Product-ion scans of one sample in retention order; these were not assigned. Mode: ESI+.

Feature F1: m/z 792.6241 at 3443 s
main peaks, above 10% of base peak	183.996 185.073 186.043 186.968 651.597 749.589
other peaks, below 10%	527.172 613.672 652.544

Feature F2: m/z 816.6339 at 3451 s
main peaks, above 10% of base peak	184.041 185.116 675.461 761.676 773.568 810.655
other peaks, below 10%	186.009 551.470 693.807

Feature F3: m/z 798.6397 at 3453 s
main peaks, above 10% of base peak	657.584 755.501 798.647
other peaks, below 10%	407.267 414.262 505.221 618.741 675.745 756.502

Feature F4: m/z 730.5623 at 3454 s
main peaks, above 10% of base peak	339.289 340.292 341.295 391.279 392.283
other peaks, below 10%	95.086 97.101 109.101 121.101 135.116 292.300 293.303 390.275

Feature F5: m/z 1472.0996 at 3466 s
main peaks, above 10% of base peak	361.271 579.534 1298.339
other peaks, below 10%	106.858 133.876 239.236 392.288 985.511 1106.446 1196.441 1262.980 1285.688 1403.445 1403.832

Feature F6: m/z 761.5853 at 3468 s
main peaks, above 10% of base peak	184.001 185.064 266.317 294.300 295.326
other peaks, below 10%	267.291 292.328 296.360 297.322 564.605 718.118

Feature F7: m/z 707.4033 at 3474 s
main peaks, above 10% of base peak	184.042 321.976 333.311 351.356 441.514 587.652 609.630 688.475 689.222 690.351
other peaks, below 10%	368.343 371.131 439.363 471.446

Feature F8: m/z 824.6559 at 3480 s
main peaks, above 10% of base peak	184.073 185.077 264.268
other peaks, below 10%	186.077 252.266

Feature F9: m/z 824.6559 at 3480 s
main peaks, above 10% of base peak	632.683 644.791 646.733 662.661
other peaks, below 10%	343.381 582.575 627.630 737.663 782.683

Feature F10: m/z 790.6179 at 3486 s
main peaks, above 10% of base peak	183.994 185.104 186.082
other peaks, below 10%	594.323 610.571 622.255 678.401 747.631 769.592

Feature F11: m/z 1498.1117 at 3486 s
main peaks, above 10% of base peak	392.418 605.627 611.709 655.732 734.553 735.700 746.597 750.869 752.568 762.645 763.601 996.880
other peaks, below 10%	777.744 778.670

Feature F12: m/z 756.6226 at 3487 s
main peaks, above 10% of base peak	146.981 184.073 264.267 365.305 366.307 367.312 368.324 551.502 573.485 615.562 697.477
other peaks, below 10%	95.085 369.328 614.556

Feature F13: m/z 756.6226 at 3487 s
main peaks, above 10% of base peak	614.570 615.574 697.536 738.642
other peaks, below 10%	365.374 367.315 390.259 391.290 392.291 576.666 613.567 658.461

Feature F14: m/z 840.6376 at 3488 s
main peaks, above 10% of base peak	183.939 185.006
other peaks, below 10%	556.377 655.553 686.858 764.869 782.757 822.675

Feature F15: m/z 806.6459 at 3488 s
main peaks, above 10% of base peak	184.073 250.253 252.268 262.253 264.268 282.279 626.587 806.640
other peaks, below 10%	95.086 109.101 280.263 614.587 628.602 644.598

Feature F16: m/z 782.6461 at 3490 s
main peaks, above 10% of base peak	184.073 262.253 263.256
other peaks, below 10%	146.981 264.257

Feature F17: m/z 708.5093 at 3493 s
main peaks, above 10% of base peak	495.265 496.269 551.328 552.331 607.390 608.393 664.457

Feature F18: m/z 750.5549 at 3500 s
main peaks, above 10% of base peak	184.073 361.273 607.554 608.558 609.564 707.498
other peaks, below 10%	109.101 164.008 185.076 266.256 387.288 552.309 587.550 607.383

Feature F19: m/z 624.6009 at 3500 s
main peaks, above 10% of base peak	171.060 264.286 295.048 297.949 325.372 464.964 548.610 564.423 566.610 568.452 573.950 606.554 607.528 624.608

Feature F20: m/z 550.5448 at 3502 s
main peaks, above 10% of base peak	264.220 265.242 266.246 520.588 531.635 532.575
other peaks, below 10%	282.245 283.257 284.276 285.349 519.629 533.204

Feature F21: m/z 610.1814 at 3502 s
main peaks, above 10% of base peak	149.045 221.084 239.095 281.051 285.009 299.061 355.069 400.984
other peaks, below 10%	167.055 344.976 415.036 418.995

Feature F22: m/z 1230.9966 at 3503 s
main peaks, above 10% of base peak	549.832 592.627 604.201 620.672 657.599 1171.104 1173.570 1207.130 1213.074
other peaks, below 10%	722.560 862.297

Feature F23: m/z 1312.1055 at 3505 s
main peaks, above 10% of base peak	635.242 683.579 964.695 1124.044 1251.958 1255.705 1279.717

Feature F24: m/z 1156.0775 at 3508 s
main peaks, above 10% of base peak	505.539 549.197 588.535 589.539 590.605 874.876 985.817 1105.755 1120.047 1122.055 1123.714 1138.012
other peaks, below 10%	359.100 1070.585

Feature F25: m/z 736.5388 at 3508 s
main peaks, above 10% of base peak	184.053 185.961 266.211 294.367 481.361 521.370 613.504 652.434 700.263 718.878 719.720
other peaks, below 10%	436.373 555.433 558.623

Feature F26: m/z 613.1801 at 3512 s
main peaks, above 10% of base peak	149.045 221.084 222.084 223.081 239.094 285.009 286.009 287.006 299.061 300.062 355.069 356.070 357.067 358.067

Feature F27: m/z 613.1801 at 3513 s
main peaks, above 10% of base peak	355.004 356.053 357.017 358.034 580.101 594.590 595.564
other peaks, below 10%	222.016 282.101 284.145 307.259 373.054 374.130 596.238

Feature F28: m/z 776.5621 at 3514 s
main peaks, above 10% of base peak	184.067 392.254 483.454 653.503 733.590 734.799
other peaks, below 10%	164.040 485.509 511.431 635.319 670.677 734.197 758.592

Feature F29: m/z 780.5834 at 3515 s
main peaks, above 10% of base peak	388.309 389.347 390.281 391.365 392.294 393.314 394.349 600.594 618.596 639.585 762.609
other peaks, below 10%	387.370 418.366 602.667

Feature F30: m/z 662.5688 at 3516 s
main peaks, above 10% of base peak	551.345 607.507 644.711
other peaks, below 10%	313.385 606.674 608.128 627.470

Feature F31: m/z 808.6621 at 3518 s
main peaks, above 10% of base peak	184.073 185.077
other peaks, below 10%	186.077 264.268

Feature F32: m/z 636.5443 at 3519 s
main peaks, above 10% of base peak	288.303 307.162 308.364 310.336 314.351 339.974 495.783 572.738 578.547 591.469 601.362 618.495 619.595
other peaks, below 10%	315.317

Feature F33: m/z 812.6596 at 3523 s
main peaks, above 10% of base peak	183.968 208.027 282.275 528.181 605.703 632.629 650.886 671.796 714.539 725.728 753.655 754.382 769.993 794.711

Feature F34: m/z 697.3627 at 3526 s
main peaks, above 10% of base peak	305.295 311.279 323.291 339.989 680.210
other peaks, below 10%	641.345

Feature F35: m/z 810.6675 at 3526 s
main peaks, above 10% of base peak	183.991 627.621 751.526
other peaks, below 10%	630.643 669.706 792.675

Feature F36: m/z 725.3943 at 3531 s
main peaks, above 10% of base peak	352.370 371.356 386.351 553.240 563.387 601.574 605.607 627.707 653.565 681.688 689.665 706.779
other peaks, below 10%	245.223

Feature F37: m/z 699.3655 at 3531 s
main peaks, above 10% of base peak	323.267 324.292 325.304 339.959 341.965 681.465 682.330
other peaks, below 10%	305.381 306.307 307.240 340.942

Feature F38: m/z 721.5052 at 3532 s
main peaks, above 10% of base peak	183.987 443.450 507.447 533.523 579.643 580.608 623.530 632.755 657.642 703.604
other peaks, below 10%	253.039 468.413 578.455 702.801

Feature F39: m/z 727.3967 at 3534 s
main peaks, above 10% of base peak	294.261 390.302 415.118 427.047 546.695 547.660 564.560 597.580 602.718 606.749 629.519 669.388 709.711
other peaks, below 10%	288.208

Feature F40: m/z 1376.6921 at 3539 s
main peaks, above 10% of base peak	525.355 725.640 769.408 992.750 1092.772 1215.979 1268.156 1316.694 1318.042 1318.886 1342.000 1358.163 1359.070 1371.401

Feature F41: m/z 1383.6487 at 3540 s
main peaks, above 10% of base peak	483.361 501.573 635.270 676.359 759.598 761.452 771.041 799.360 1323.942 1338.683 1339.404 1345.983 1347.340 1366.006

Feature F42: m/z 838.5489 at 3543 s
main peaks, above 10% of base peak	183.959 652.654 653.526 658.688
other peaks, below 10%	631.757 651.746 654.445 676.642 779.642

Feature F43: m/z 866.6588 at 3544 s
main peaks, above 10% of base peak	183.948 866.653
other peaks, below 10%	524.481 582.297 681.634

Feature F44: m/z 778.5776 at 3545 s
main peaks, above 10% of base peak	387.333 392.381 637.606 735.692 760.684
other peaks, below 10%	184.995 379.392 390.312 598.767 615.692 616.734 655.536 705.535 734.713

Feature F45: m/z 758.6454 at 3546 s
main peaks, above 10% of base peak	184.073 294.315 578.586
other peaks, below 10%	146.982 284.294 596.598 617.578

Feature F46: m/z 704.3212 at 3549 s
main peaks, above 10% of base peak	313.297 364.392 365.287 391.315 392.299 563.563 685.666 686.574
other peaks, below 10%	184.113 339.798 366.293 390.343 565.154 667.702

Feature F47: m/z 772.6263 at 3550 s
main peaks, above 10% of base peak	183.990 631.535 674.492 712.547 713.626 729.577
other peaks, below 10%	477.336 504.235 508.473 589.582 624.519 714.729 754.958

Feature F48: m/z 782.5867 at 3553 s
main peaks, above 10% of base peak	184.048 497.334 498.421 526.431 599.600 602.639 620.643 641.591 723.497 764.674
other peaks, below 10%	364.341 365.263 391.388 525.544

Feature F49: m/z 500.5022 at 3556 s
main peaks, above 10% of base peak	464.367 466.207 500.503
other peaks, below 10%	168.012 414.378 482.706

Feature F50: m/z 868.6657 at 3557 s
main peaks, above 10% of base peak	183.935 185.056 683.694 781.550 868.660
other peaks, below 10%	186.016 207.917 584.295 661.609 685.433 770.714 805.802 809.434 810.627

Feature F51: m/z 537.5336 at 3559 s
main peaks, above 10% of base peak	281.296 519.464 537.527
other peaks, below 10%	225.182 253.205 282.340 299.329 397.811 481.300 482.190 484.344 486.217 520.491 528.227

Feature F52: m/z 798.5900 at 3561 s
main peaks, above 10% of base peak	184.089 414.298 616.677 617.895 618.651 620.963 636.896 657.507 674.586 739.652 753.958 755.476 756.884 780.829

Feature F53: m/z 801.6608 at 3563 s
main peaks, above 10% of base peak	184.122 414.342 460.816 501.454 503.546 509.334 659.730 660.606 756.474 758.547 759.665 760.743 783.794 785.333

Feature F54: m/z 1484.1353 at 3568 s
main peaks, above 10% of base peak	389.329 392.250 563.570 704.493 780.560 1030.844 1425.949
other peaks, below 10%	512.458 639.667 748.810 762.787 954.967 1154.898 1438.223

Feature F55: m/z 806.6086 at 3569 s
main peaks, above 10% of base peak	184.053 415.312 497.581 523.405 525.385 626.667 644.670 747.611 763.658 789.551
other peaks, below 10%	390.232 551.408 592.674 788.724

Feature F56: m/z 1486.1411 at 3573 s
main peaks, above 10% of base peak	389.303 390.375 392.232 393.338 640.619 704.518 705.530 706.584 780.613 781.595 782.559 956.859
other peaks, below 10%	955.819 1032.971

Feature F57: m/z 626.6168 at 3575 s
main peaks, above 10% of base peak	339.949 608.538
other peaks, below 10%	201.170 280.186 314.052 327.244 341.285 438.428 451.659 578.663 584.610 591.571 609.225 618.592

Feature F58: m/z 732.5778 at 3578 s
main peaks, above 10% of base peak	184.073 367.320 368.324 369.327
other peaks, below 10%	340.292 364.260 365.265

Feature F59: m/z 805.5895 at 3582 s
main peaks, above 10% of base peak	184.035 385.299 386.222 420.306 421.405 746.518 761.800 762.664 787.757
other peaks, below 10%	280.113 323.351 414.165 466.521 788.497

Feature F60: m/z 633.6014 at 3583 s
main peaks, above 10% of base peak	265.208 267.267 275.277 293.259 325.391 339.401 349.304 535.353 559.533 577.520 615.731
other peaks, below 10%	165.140 191.114 574.093

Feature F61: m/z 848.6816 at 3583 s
main peaks, above 10% of base peak	184.073

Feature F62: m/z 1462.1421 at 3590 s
main peaks, above 10% of base peak	364.234 392.279 393.362 589.669 590.629 730.585 731.600 732.655 981.897 982.939
other peaks, below 10%	365.200 591.547 953.884 954.767

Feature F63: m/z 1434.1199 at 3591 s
main peaks, above 10% of base peak	339.287 367.359 392.255 563.595 589.807 704.483 730.625 981.006 1374.608
other peaks, below 10%	518.538 712.505 823.466 954.771 1416.083

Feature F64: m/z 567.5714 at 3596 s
main peaks, above 10% of base peak	281.281 282.233 283.220 284.278 299.329 300.267 309.248 310.285 311.288 327.379 328.367 329.384 549.567
other peaks, below 10%	301.303

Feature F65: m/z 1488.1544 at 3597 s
main peaks, above 10% of base peak	368.432 390.416 391.449 393.446 615.631 730.546 731.575 732.649 756.680 757.673 758.626 1008.908 1427.196 1429.784

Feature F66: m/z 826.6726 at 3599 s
main peaks, above 10% of base peak	120.966 164.008 184.073 185.077 487.221 685.528 685.623 783.528
other peaks, below 10%	95.086 109.100 145.997 335.332 426.864 826.676

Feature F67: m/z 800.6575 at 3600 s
main peaks, above 10% of base peak	184.052 577.715 742.802 782.588 783.305 800.669
other peaks, below 10%	203.032 237.112 337.197 496.424 545.969 562.476 600.466 740.750

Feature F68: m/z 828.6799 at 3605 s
main peaks, above 10% of base peak	687.613 769.559 785.609 810.674
other peaks, below 10%	184.005 505.071 648.640 685.650 686.971 705.647 811.632

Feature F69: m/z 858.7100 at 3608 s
main peaks, above 10% of base peak	120.967 207.997 252.268 264.268 602.585 620.598 673.513
other peaks, below 10%	106.856 184.074 282.277 585.427 590.589 604.615 798.259

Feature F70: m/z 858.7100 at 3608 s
main peaks, above 10% of base peak	620.623 673.596 771.451 782.664 800.652
other peaks, below 10%	207.954 638.745 783.535 858.711

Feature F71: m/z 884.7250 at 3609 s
main peaks, above 10% of base peak	252.268 264.268 282.279 616.602 628.601 646.611
other peaks, below 10%	464.305 472.028 519.512 531.760 546.592 602.555 620.560 630.604

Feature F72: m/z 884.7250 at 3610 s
main peaks, above 10% of base peak	646.618 808.862 826.706
other peaks, below 10%	664.741 808.240 849.820 866.993

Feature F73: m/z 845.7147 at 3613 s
main peaks, above 10% of base peak	184.073 185.077 186.077

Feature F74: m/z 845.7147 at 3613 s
main peaks, above 10% of base peak	184.077 184.941 186.002 506.569 552.461 580.662 589.698 593.381 636.287 722.732 739.503 764.635 803.698 827.937

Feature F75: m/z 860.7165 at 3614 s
main peaks, above 10% of base peak	783.837 784.672 802.403 860.718
other peaks, below 10%	621.665 622.698 640.702 675.574 773.313 782.896 803.094 823.662 842.892

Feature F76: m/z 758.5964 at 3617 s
main peaks, above 10% of base peak	184.063 294.335 369.334 390.236 391.359 392.449 617.578 740.742
other peaks, below 10%	296.286 368.381 393.486 394.335 723.145 739.465

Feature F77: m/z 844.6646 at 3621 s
main peaks, above 10% of base peak	184.021 185.010 844.674
other peaks, below 10%	186.027 506.405

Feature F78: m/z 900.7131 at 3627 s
main peaks, above 10% of base peak	312.101 481.427 715.486 759.296 813.585 826.231 838.332 840.627 841.731 844.495 857.693 866.148 882.649 883.837

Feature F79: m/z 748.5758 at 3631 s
main peaks, above 10% of base peak	184.016 364.233 385.312 607.616
other peaks, below 10%	185.022 392.466 650.579 730.724

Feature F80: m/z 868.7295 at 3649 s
main peaks, above 10% of base peak	183.996 648.725 792.652 810.718 832.766 833.702
other peaks, below 10%	630.602 685.630 834.842 849.902 850.643

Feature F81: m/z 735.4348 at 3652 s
main peaks, above 10% of base peak	184.037 184.972 322.010 379.332 380.388 718.356 719.479
other peaks, below 10%	186.078 323.090

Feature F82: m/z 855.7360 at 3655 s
main peaks, above 10% of base peak	184.227 273.766 466.259 467.380 599.732 669.525 679.549 696.374 767.789 796.745 821.380 837.943 838.968 848.170

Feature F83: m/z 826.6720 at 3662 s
main peaks, above 10% of base peak	184.073 826.663
other peaks, below 10%	462.019

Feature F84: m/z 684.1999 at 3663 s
main peaks, above 10% of base peak	149.045 221.084 225.043 239.095 281.051 285.009 299.061 341.017 355.070 359.028 429.088
other peaks, below 10%	167.055 400.984 418.995

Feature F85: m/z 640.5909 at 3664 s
main peaks, above 10% of base peak	266.284 284.294 356.352 604.602 622.612
other peaks, below 10%	95.086 254.283

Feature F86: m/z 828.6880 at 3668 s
main peaks, above 10% of base peak	184.073 185.077
other peaks, below 10%	125.000

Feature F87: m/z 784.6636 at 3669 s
main peaks, above 10% of base peak	184.073 264.270 622.613
other peaks, below 10%	263.259 352.947 353.139 402.961 403.428 452.203 479.200 604.593 640.597 689.723 784.670

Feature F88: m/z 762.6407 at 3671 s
main peaks, above 10% of base peak	184.043
other peaks, below 10%	185.083 186.103 355.111 452.494 478.493 497.474 577.464 597.491 664.653 665.302 744.843 745.844

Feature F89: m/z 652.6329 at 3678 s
main peaks, above 10% of base peak	159.172 169.139 197.180 211.143 341.393 342.416 355.284 367.417 368.399 407.193 594.638 607.571 634.663 635.567

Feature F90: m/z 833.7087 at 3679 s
main peaks, above 10% of base peak	183.985 833.704
other peaks, below 10%	184.985 649.552 747.510 775.573 815.863 816.819

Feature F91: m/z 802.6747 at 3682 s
main peaks, above 10% of base peak	183.984 640.688 661.725 759.576 784.667
other peaks, below 10%	185.004 660.645 679.793

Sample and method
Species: Mus musculus
MS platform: LTQ Orbitrap Velos
Study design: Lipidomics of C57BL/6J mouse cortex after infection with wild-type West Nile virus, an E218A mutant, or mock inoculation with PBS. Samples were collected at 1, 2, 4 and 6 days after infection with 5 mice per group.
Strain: C57BL/6J
Time: 1 days
Treatment: West Nile virus E218A mutant
Material: brain cortex
Extract: MPLEx chloroform/methanol, lipid phase
Method: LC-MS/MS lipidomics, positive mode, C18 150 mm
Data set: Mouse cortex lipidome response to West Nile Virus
